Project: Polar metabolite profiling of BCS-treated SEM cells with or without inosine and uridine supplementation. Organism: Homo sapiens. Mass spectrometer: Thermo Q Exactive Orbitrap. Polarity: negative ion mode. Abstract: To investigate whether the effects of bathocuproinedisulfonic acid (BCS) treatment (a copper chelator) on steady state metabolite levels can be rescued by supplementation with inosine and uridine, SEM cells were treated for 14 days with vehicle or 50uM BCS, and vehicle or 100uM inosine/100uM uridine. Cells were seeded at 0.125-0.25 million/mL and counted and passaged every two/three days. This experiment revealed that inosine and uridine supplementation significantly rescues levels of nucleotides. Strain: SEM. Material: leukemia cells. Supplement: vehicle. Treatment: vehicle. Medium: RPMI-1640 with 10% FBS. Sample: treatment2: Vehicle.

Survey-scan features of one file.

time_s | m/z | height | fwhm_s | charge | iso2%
828 | 178.052 | 2.1e4 | 14 | - | -
828 | 213.988 | 1.7e4 | 16 | - | -
829 | 197.997 | 3.3e4 | 11 | - | -
829 | 277.144 | 3.1e4 | 28 | - | -
829 | 359.062 | 2.9e4 | 14 | - | -
829 | 276.932 | 2.8e4 | 10 | - | -
829 | 463.072 | 2.4e4 | 18 | - | -
830 | 271.473 | 2.7e4 | 11 | - | -
830 | 150.003 | 2.6e4 | 13 | - | -
830 | 118.010 | 2.1e4 | 7 | - | -
831 | 228.994 | 1.3e5 | 94 | - | -
831 | 225.005 | 2.7e4 | 18 | - | -
831 | 151.052 | 2.1e4 | 8 | - | -
832 | 226.997 | 3.3e5 | 94 | - | -
832 | 541.068 | 1.1e5 | 18 | - | -
832 | 254.016 | 9.1e4 | 87 | - | -
832 | 387.057 | 3.7e4 | 18 | - | -
832 | 219.042 | 2.2e4 | 8 | - | -
832 | 403.032 | 2.1e4 | 18 | - | -
834 | 163.075 | 1.2e5 | 101 | - | -
834 | 197.996 | 3.1e4 | 31 | - | -
834 | 371.062 | 2.4e4 | 14 | - | -
834 | 132.032 | 2.0e4 | 35 | - | -
834 | 156.003 | 2.0e4 | 12 | - | -
835 | 80.965 | 5.8e5 | 20 | - | -
835 | 131.084 | 5.2e5 | 8 | - | -
835 | 216.993 | 2.6e4 | 20 | - | -
835 | 194.047 | 2.6e4 | 29 | - | -
835 | 168.083 | 2.6e4 | 107 | - | -
835 | 102.020 | 2.5e4 | 24 | - | -
835 | 355.053 | 2.0e4 | 16 | - | -
836 | 196.977 | 5.5e4 | 20 | - | -
836 | 188.021 | 2.5e4 | 32 | - | -
836 | 100.012 | 2.2e4 | 23 | - | -
836 | 126.987 | 1.7e4 | 13 | - | -
836 | 204.031 | 1.7e4 | 8 | - | -
837 | 145.016 | 6.6e5 | 16 | - | -
837 | 87.009 | 4.3e5 | 93 | - | -
837 | 293.053 | 6.7e4 | 26 | - | -
837 | 341.109 | 2.6e4 | 16 | - | -
